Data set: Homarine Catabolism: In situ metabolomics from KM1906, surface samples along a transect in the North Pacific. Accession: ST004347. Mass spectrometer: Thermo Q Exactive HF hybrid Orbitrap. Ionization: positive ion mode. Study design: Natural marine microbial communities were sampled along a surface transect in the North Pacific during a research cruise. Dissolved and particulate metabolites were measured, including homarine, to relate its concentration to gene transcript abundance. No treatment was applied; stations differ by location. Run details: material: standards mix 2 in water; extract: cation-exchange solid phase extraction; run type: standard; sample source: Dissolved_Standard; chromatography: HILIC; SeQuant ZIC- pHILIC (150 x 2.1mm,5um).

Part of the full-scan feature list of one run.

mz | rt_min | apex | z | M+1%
202.144 | 11.28 | 2.5e4 | - | -
70.030 | 11.29 | 4.2e4 | - | -
63.064 | 11.29 | 4.0e4 | - | -
158.118 | 11.29 | 3.2e4 | - | -
110.061 | 11.29 | 3.0e4 | - | -
172.153 | 11.29 | 2.4e4 | - | -
214.006 | 11.31 | 4.2e4 | - | -
230.085 | 11.31 | 2.9e4 | - | -
203.139 | 11.31 | 2.7e4 | - | -
371.328 | 11.31 | 2.5e4 | - | -
708.081 | 11.32 | 8.6e4 | - | -
226.038 | 11.32 | 4.0e4 | - | -
680.481 | 11.32 | 3.6e4 | - | -
130.050 | 11.32 | 3.4e4 | - | -
764.076 | 11.32 | 3.1e4 | - | -
89.035 | 11.32 | 3.1e4 | - | -
267.268 | 11.32 | 2.6e4 | - | -
383.400 | 11.34 | 5.1e4 | - | -
670.125 | 11.34 | 4.3e4 | - | -
724.084 | 11.34 | 3.1e4 | - | -
188.128 | 11.34 | 2.8e4 | - | -
166.086 | 11.34 | 2.8e4 | - | -
131.118 | 11.34 | 2.7e4 | - | -
334.006 | 11.34 | 2.5e4 | - | -
122.072 | 11.35 | 4.9e4 | - | -
284.295 | 11.35 | 2.9e4 | - | -
828.081 | 11.35 | 2.8e4 | - | -
255.104 | 11.35 | 2.8e4 | - | -
147.080 | 11.35 | 2.6e4 | - | -
294.207 | 11.35 | 2.5e4 | - | -
280.163 | 11.35 | 2.4e4 | - | -
281.248 | 11.35 | 2.4e4 | - | -
542.069 | 11.37 | 4.5e4 | - | -
146.081 | 11.37 | 3.5e4 | - | -
271.227 | 11.37 | 3.2e4 | - | -
211.091 | 11.38 | 3.9e4 | - | -
121.102 | 11.38 | 3.1e4 | - | -
93.045 | 11.40 | 7.0e4 | - | -
314.147 | 11.40 | 3.6e4 | - | -
192.087 | 11.40 | 3.2e4 | - | -
675.108 | 11.40 | 2.7e4 | - | -
149.931 | 11.41 | 2.5e4 | - | -
128.071 | 11.41 | 2.5e4 | - | -
229.119 | 11.43 | 9.6e4 | - | -
198.088 | 11.43 | 9.5e4 | - | -
233.122 | 11.43 | 9.3e4 | - | -
251.991 | 11.43 | 5.5e4 | - | -
386.049 | 11.43 | 4.9e4 | - | -
112.967 | 11.43 | 2.8e4 | - | -
151.112 | 11.43 | 2.7e4 | - | -
269.211 | 11.43 | 2.6e4 | - | -
181.109 | 11.44 | 1.6e5 | - | -
209.104 | 11.44 | 7.1e4 | - | -
391.077 | 11.44 | 5.5e4 | - | -
265.070 | 11.44 | 5.4e4 | - | -
77.039 | 11.44 | 4.3e4 | - | -
305.091 | 11.44 | 2.7e4 | - | -
180.077 | 11.44 | 2.6e4 | - | -
152.082 | 11.44 | 2.5e4 | - | -
271.078 | 11.46 | 1.2e5 | - | -
197.042 | 11.46 | 1.0e5 | - | -
312.041 | 11.46 | 6.0e4 | - | -
111.044 | 11.46 | 3.4e4 | - | -
215.164 | 11.46 | 3.1e4 | - | -
112.087 | 11.46 | 3.0e4 | - | -
164.082 | 11.46 | 3.0e4 | - | -
216.196 | 11.46 | 2.9e4 | - | -
227.241 | 11.46 | 2.8e4 | - | -
109.065 | 11.46 | 2.6e4 | - | -
393.073 | 11.46 | 2.6e4 | - | -
188.128 | 11.46 | 2.4e4 | - | -
310.045 | 11.47 | 3.9e4 | - | -
140.144 | 11.47 | 3.4e4 | - | -
253.253 | 11.47 | 2.8e4 | - | -
197.981 | 11.49 | 7.4e4 | - | -
195.122 | 11.49 | 3.1e4 | - | -
206.140 | 11.49 | 2.8e4 | - | -
408.031 | 11.49 | 2.8e4 | - | -
122.060 | 11.49 | 2.8e4 | - | -
128.107 | 11.49 | 2.7e4 | - | -
135.117 | 11.50 | 2.9e4 | - | -
227.184 | 11.50 | 2.8e4 | - | -
340.036 | 11.52 | 1.1e5 | - | -
203.617 | 11.52 | 7.7e4 | - | -
203.139 | 11.52 | 2.7e4 | - | -
191.164 | 11.52 | 2.7e4 | - | -
276.145 | 11.52 | 2.5e4 | - | -
136.006 | 11.54 | 5.8e4 | - | -
116.993 | 11.54 | 3.1e4 | - | -
203.989 | 11.55 | 3.3e4 | - | -
337.011 | 11.55 | 3.0e4 | - | -
87.092 | 11.55 | 3.0e4 | - | -
139.027 | 11.55 | 2.9e4 | - | -
234.134 | 11.55 | 2.6e4 | - | -
71.061 | 11.55 | 2.5e4 | - | -
329.280 | 11.57 | 2.6e4 | - | -
89.072 | 11.58 | 5.3e4 | - | -
156.013 | 11.58 | 3.9e4 | - | -
219.963 | 11.60 | 6.6e4 | - | -
260.113 | 11.60 | 4.0e4 | - | -
131.118 | 11.66 | 3.0e4 | - | -
371.327 | 11.66 | 2.7e4 | - | -
149.014 | 11.68 | 2.5e4 | - | -
278.011 | 11.69 | 4.8e4 | - | -
293.943 | 11.69 | 2.7e4 | - | -
236.984 | 11.71 | 4.4e4 | - | -
60.058 | 11.72 | 1.1e5 | - | -
284.099 | 11.72 | 2.4e4 | - | -
168.028 | 11.74 | 5.8e4 | - | -
559.096 | 11.74 | 4.8e4 | - | -
285.977 | 11.74 | 4.5e4 | - | -
130.065 | 11.74 | 3.3e4 | - | -
185.997 | 11.74 | 2.6e4 | - | -
323.032 | 11.74 | 2.4e4 | - | -
223.994 | 11.76 | 5.9e4 | - | -
123.011 | 11.76 | 5.1e4 | - | -
359.091 | 11.76 | 4.8e4 | - | -
147.931 | 11.76 | 2.8e4 | - | -
244.950 | 11.77 | 3.2e4 | - | -
164.092 | 11.77 | 3.1e4 | - | -
112.076 | 11.77 | 2.7e4 | - | -
454.373 | 11.77 | 2.6e4 | - | -
136.076 | 11.77 | 2.6e4 | - | -
342.065 | 11.79 | 1.1e5 | - | -
347.965 | 11.79 | 3.2e4 | - | -
298.972 | 11.79 | 2.6e4 | - | -
138.055 | 11.79 | 2.5e4 | - | -
113.060 | 11.80 | 1.0e5 | - | -
211.011 | 11.80 | 3.8e4 | - | -
386.028 | 11.80 | 3.2e4 | - | -
204.087 | 11.80 | 2.8e4 | - | -
294.952 | 11.80 | 2.6e4 | - | -
232.912 | 11.82 | 6.8e4 | - | -
195.094 | 11.82 | 6.5e4 | - | -
71.050 | 11.82 | 4.4e4 | - | -
396.917 | 11.82 | 3.4e4 | - | -
159.065 | 11.82 | 2.8e4 | - | -
117.055 | 11.83 | 9.2e4 | - | -
248.026 | 11.83 | 5.5e4 | - | -
99.045 | 11.85 | 5.0e4 | - | -
208.021 | 11.85 | 4.8e4 | - | -
103.039 | 11.85 | 3.3e4 | - | -
143.107 | 11.85 | 3.0e4 | - | -
93.070 | 11.85 | 3.0e4 | - | -
210.930 | 11.87 | 9.7e4 | - | -
347.883 | 11.87 | 6.7e4 | - | -
291.045 | 11.87 | 6.4e4 | - | -
199.058 | 11.87 | 4.5e4 | - | -
143.981 | 11.87 | 3.4e4 | - | -
101.060 | 11.87 | 3.1e4 | - | -
211.096 | 11.87 | 2.8e4 | - | -
230.175 | 11.87 | 2.7e4 | - | -
183.993 | 11.87 | 2.6e4 | - | -
188.948 | 11.88 | 8.3e4 | - | -
211.169 | 11.88 | 5.2e4 | - | -
178.946 | 11.88 | 4.6e4 | - | -
149.081 | 11.88 | 4.6e4 | - | -
234.941 | 11.88 | 3.2e4 | - | -
170.979 | 11.88 | 2.9e4 | - | -
253.216 | 11.88 | 2.5e4 | - | -
151.976 | 11.88 | 2.4e4 | - | -
230.917 | 11.90 | 1.5e5 | - | -
269.063 | 11.90 | 1.2e5 | - | -
233.987 | 11.90 | 5.8e4 | - | -
271.943 | 11.90 | 3.7e4 | - | -
369.865 | 11.90 | 3.5e4 | - | -
227.184 | 11.90 | 3.3e4 | - | -
76.040 | 11.90 | 3.0e4 | - | -
316.189 | 11.90 | 2.8e4 | - | -
323.905 | 11.90 | 2.8e4 | - | -
89.060 | 11.90 | 2.5e4 | - | -
165.991 | 11.91 | 1.3e5 | - | -
222.950 | 11.91 | 1.0e5 | - | -
345.887 | 11.91 | 9.5e4 | - | -
156.964 | 11.91 | 6.2e4 | - | -
149.063 | 11.91 | 4.4e4 | - | -
367.869 | 11.91 | 4.1e4 | - | -
136.043 | 11.91 | 3.8e4 | - | -
202.071 | 11.91 | 3.7e4 | - | -
342.927 | 11.91 | 3.5e4 | - | -
349.879 | 11.91 | 2.6e4 | - | -
176.103 | 11.93 | 8.1e4 | - | -
196.995 | 11.93 | 3.6e4 | - | -
203.074 | 11.93 | 3.4e4 | - | -
212.959 | 11.93 | 3.0e4 | - | -
216.979 | 11.94 | 9.9e4 | - | -
202.964 | 11.94 | 8.7e4 | - | -
224.946 | 11.94 | 5.2e4 | - | -
242.064 | 11.94 | 3.7e4 | - | -
255.969 | 11.94 | 3.4e4 | - | -
391.961 | 11.94 | 3.4e4 | - | -
354.099 | 11.94 | 3.3e4 | - | -
537.078 | 11.94 | 3.1e4 | - | -
168.946 | 11.94 | 2.8e4 | - | -
278.903 | 11.94 | 2.8e4 | - | -
368.098 | 11.96 | 5.9e4 | - | -
340.932 | 11.96 | 5.3e4 | - | -
210.029 | 11.96 | 4.4e4 | - | -
249.961 | 11.96 | 4.2e4 | - | -
216.097 | 11.96 | 3.5e4 | - | -
164.067 | 11.96 | 2.6e4 | - | -
112.967 | 11.97 | 2.6e4 | - | -
108.081 | 11.99 | 3.1e4 | - | -
188.128 | 12.00 | 3.5e4 | - | -
98.024 | 12.00 | 2.8e4 | - | -
355.369 | 12.00 | 2.6e4 | - | -
98.962 | 12.02 | 2.9e4 | - | -
190.071 | 12.02 | 2.8e4 | - | -
297.243 | 12.04 | 3.4e4 | - | -
108.045 | 12.04 | 3.2e4 | - | -
238.967 | 12.04 | 2.4e4 | - | -
120.056 | 12.05 | 2.9e4 | - | -
89.035 | 12.05 | 2.8e4 | - | -
189.087 | 12.05 | 2.6e4 | - | -
85.052 | 12.05 | 2.6e4 | - | -
180.982 | 12.07 | 1.7e5 | - | -
112.062 | 12.07 | 7.3e4 | - | -
167.987 | 12.07 | 6.5e4 | - | -
294.962 | 12.07 | 4.4e4 | - | -
588.070 | 12.07 | 3.1e4 | - | -
380.192 | 12.07 | 3.0e4 | - | -
660.039 | 12.07 | 2.9e4 | - | -
122.060 | 12.07 | 2.8e4 | - | -
269.967 | 12.07 | 2.7e4 | - | -
85.077 | 12.07 | 2.6e4 | - | -
98.097 | 12.07 | 2.4e4 | - | -
562.085 | 12.08 | 8.7e4 | - | -
335.064 | 12.08 | 2.8e4 | - | -
140.011 | 12.10 | 1.8e5 | - | -
250.998 | 12.10 | 8.5e4 | - | -
101.108 | 12.10 | 5.5e4 | - | -
169.006 | 12.10 | 4.7e4 | - | -
201.011 | 12.10 | 3.1e4 | - | -
96.056 | 12.10 | 2.9e4 | - | -
203.139 | 12.10 | 2.5e4 | - | -
184.980 | 12.11 | 1.3e5 | - | -
179.029 | 12.11 | 6.0e4 | - | -
566.088 | 12.11 | 4.3e4 | - | -
638.057 | 12.11 | 4.0e4 | - | -
315.080 | 12.11 | 3.5e4 | - | -
134.081 | 12.11 | 2.4e4 | - | -
156.102 | 12.11 | 2.4e4 | - | -
216.985 | 12.13 | 1.2e5 | - | -
604.044 | 12.13 | 1.0e5 | - | -
746.025 | 12.13 | 5.0e4 | - | -
396.395 | 12.13 | 4.4e4 | - | -
199.133 | 12.13 | 3.2e4 | - | -
246.170 | 12.13 | 2.6e4 | - | -
97.017 | 12.13 | 2.5e4 | - | -
380.948 | 12.13 | 2.4e4 | - | -
272.980 | 12.14 | 1.2e5 | - | -
183.010 | 12.14 | 5.4e4 | - | -
184.073 | 12.14 | 3.1e4 | - | -
128.071 | 12.14 | 3.0e4 | - | -
272.970 | 12.16 | 1.1e5 | - | -
115.964 | 12.18 | 1.6e5 | - | -
158.986 | 12.18 | 1.2e5 | - | -
287.033 | 12.18 | 5.1e4 | - | -
277.094 | 12.18 | 4.0e4 | - | -
130.050 | 12.18 | 3.8e4 | - | -
76.040 | 12.18 | 3.1e4 | - | -
246.098 | 12.18 | 3.1e4 | - | -
173.958 | 12.18 | 2.6e4 | - | -
234.134 | 12.18 | 2.6e4 | - | -
172.153 | 12.18 | 2.5e4 | - | -
303.007 | 12.19 | 1.3e5 | - | -
399.145 | 12.19 | 9.0e4 | - | -
133.061 | 12.19 | 3.7e4 | - | -
244.093 | 12.21 | 4.2e4 | - | -
324.989 | 12.21 | 4.1e4 | - | -
147.077 | 12.21 | 3.1e4 | - | -
680.481 | 12.21 | 2.9e4 | - | -
337.972 | 12.21 | 2.7e4 | - | -
211.906 | 12.21 | 2.7e4 | - | -
230.065 | 12.21 | 2.5e4 | - | -
135.117 | 12.21 | 2.5e4 | - | -
213.037 | 12.21 | 2.4e4 | - | -
169.002 | 12.22 | 1.4e5 | - | -
104.107 | 12.22 | 1.1e5 | - | -
134.045 | 12.22 | 6.2e4 | - | -
106.050 | 12.22 | 5.2e4 | - | -
335.977 | 12.22 | 4.0e4 | - | -
215.053 | 12.22 | 3.9e4 | - | -
182.979 | 12.22 | 3.0e4 | - | -
293.098 | 12.22 | 2.7e4 | - | -
147.024 | 12.24 | 1.0e5 | - | -
117.960 | 12.24 | 7.8e4 | - | -
212.053 | 12.24 | 4.3e4 | - | -
179.990 | 12.24 | 3.2e4 | - | -
181.015 | 12.25 | 1.2e5 | - | -
196.013 | 12.25 | 4.4e4 | - | -
198.008 | 12.25 | 4.1e4 | - | -
209.911 | 12.25 | 2.9e4 | - | -
316.189 | 12.25 | 2.6e4 | - | -
194.005 | 12.27 | 4.0e4 | - | -
190.071 | 12.27 | 3.0e4 | - | -
60.058 | 12.28 | 1.0e5 | - | -
127.050 | 12.28 | 2.5e4 | - | -
198.002 | 12.31 | 4.4e4 | - | -
213.149 | 12.31 | 3.7e4 | - | -
636.080 | 12.31 | 2.8e4 | - | -
191.994 | 12.33 | 8.1e4 | - | -
172.008 | 12.33 | 5.2e4 | - | -
171.015 | 12.33 | 4.3e4 | - | -
230.175 | 12.33 | 2.7e4 | - | -
185.997 | 12.33 | 2.6e4 | - | -
187.039 | 12.34 | 6.6e4 | - | -
307.985 | 12.34 | 4.8e4 | - | -
116.972 | 12.34 | 4.0e4 | - | -
115.087 | 12.34 | 2.8e4 | - | -
213.976 | 12.36 | 1.4e5 | - | -
248.983 | 12.36 | 8.7e4 | - | -
405.010 | 12.36 | 6.5e4 | - | -
176.962 | 12.36 | 6.4e4 | - | -
126.055 | 12.36 | 3.8e4 | - | -
105.996 | 12.36 | 3.7e4 | - | -
349.074 | 12.36 | 2.9e4 | - | -
140.991 | 12.36 | 2.8e4 | - | -
271.227 | 12.36 | 2.7e4 | - | -
708.050 | 12.36 | 2.5e4 | - | -
652.054 | 12.37 | 1.0e5 | 1 | 22
168.066 | 12.37 | 4.1e4 | - | -
426.048 | 12.37 | 3.2e4 | - | -
87.092 | 12.37 | 3.0e4 | - | -
529.156 | 12.37 | 2.8e4 | - | -
475.298 | 12.37 | 2.8e4 | - | -
245.194 | 12.37 | 2.5e4 | - | -
186.076 | 12.39 | 1.7e5 | - | -
171.006 | 12.39 | 1.7e5 | - | -
192.988 | 12.39 | 1.3e5 | - | -
96.045 | 12.39 | 1.1e5 | - | -
214.970 | 12.39 | 8.7e4 | - | -
144.066 | 12.39 | 8.5e4 | - | -
270.965 | 12.39 | 8.3e4 | - | -
422.036 | 12.39 | 7.4e4 | - | -
145.050 | 12.39 | 7.0e4 | - | -
188.032 | 12.39 | 7.0e4 | - | -
342.140 | 12.39 | 5.5e4 | - | -
258.110 | 12.39 | 5.3e4 | - | -
505.115 | 12.39 | 4.5e4 | - | -
534.111 | 12.39 | 4.2e4 | - | -
127.039 | 12.39 | 4.0e4 | - | -
614.097 | 12.39 | 3.6e4 | - | -
772.054 | 12.39 | 3.4e4 | - | -
211.039 | 12.39 | 3.2e4 | - | -
556.093 | 12.39 | 3.2e4 | - | -
269.211 | 12.39 | 2.9e4 | - | -
189.114 | 12.39 | 2.9e4 | - | -
216.196 | 12.39 | 2.6e4 | - | -
512.129 | 12.39 | 2.5e4 | - | -
450.019 | 12.41 | 8.9e4 | - | -
364.161 | 12.41 | 4.9e4 | - | -
190.977 | 12.41 | 4.1e4 | - | -
144.077 | 12.41 | 2.9e4 | - | -
98.061 | 12.41 | 2.6e4 | - | -
198.995 | 12.41 | 2.5e4 | - | -
110.061 | 12.42 | 2.8e4 | - | -
345.116 | 12.44 | 3.0e4 | - | -
674.036 | 12.44 | 2.9e4 | - | -
98.962 | 12.44 | 2.7e4 | - | -
404.177 | 12.45 | 6.4e4 | - | -
183.018 | 12.45 | 5.0e4 | - | -
210.097 | 12.45 | 4.8e4 | - | -
195.138 | 12.45 | 3.0e4 | - | -
246.098 | 12.45 | 2.8e4 | - | -
89.060 | 12.45 | 2.6e4 | - | -
446.187 | 12.47 | 4.6e4 | - | -
164.067 | 12.47 | 2.4e4 | - | -
60.058 | 12.48 | 1.1e5 | - | -
180.102 | 12.48 | 2.5e4 | - | -
163.060 | 12.50 | 9.1e4 | - | -
707.223 | 12.50 | 7.8e4 | - | -
195.088 | 12.50 | 3.9e4 | - | -
120.056 | 12.50 | 2.8e4 | - | -
253.217 | 12.50 | 2.5e4 | - | -
381.080 | 12.51 | 1.4e5 | - | -
551.052 | 12.51 | 1.1e5 | - | -
181.997 | 12.51 | 6.4e4 | - | -
529.070 | 12.51 | 5.3e4 | - | -
524.114 | 12.51 | 4.6e4 | - | -
553.047 | 12.51 | 4.5e4 | - | -
125.973 | 12.51 | 4.0e4 | - | -
475.048 | 12.51 | 3.7e4 | - | -
98.024 | 12.51 | 2.6e4 | - | -
520.356 | 12.51 | 2.6e4 | - | -
546.096 | 12.53 | 4.9e4 | - | -
348.131 | 12.53 | 4.1e4 | - | -
371.114 | 12.53 | 3.4e4 | - | -
115.087 | 12.53 | 2.5e4 | - | -
126.980 | 12.53 | 2.4e4 | - | -
170.997 | 12.55 | 6.0e4 | - | -
172.097 | 12.55 | 3.2e4 | - | -
128.107 | 12.55 | 2.6e4 | - | -
122.060 | 12.55 | 2.6e4 | - | -
387.088 | 12.56 | 8.9e4 | - | -
131.118 | 12.56 | 3.8e4 | - | -
340.349 | 12.56 | 2.7e4 | - | -
111.117 | 12.56 | 2.6e4 | - | -
449.088 | 12.58 | 5.1e4 | - | -
188.176 | 12.58 | 3.7e4 | - | -
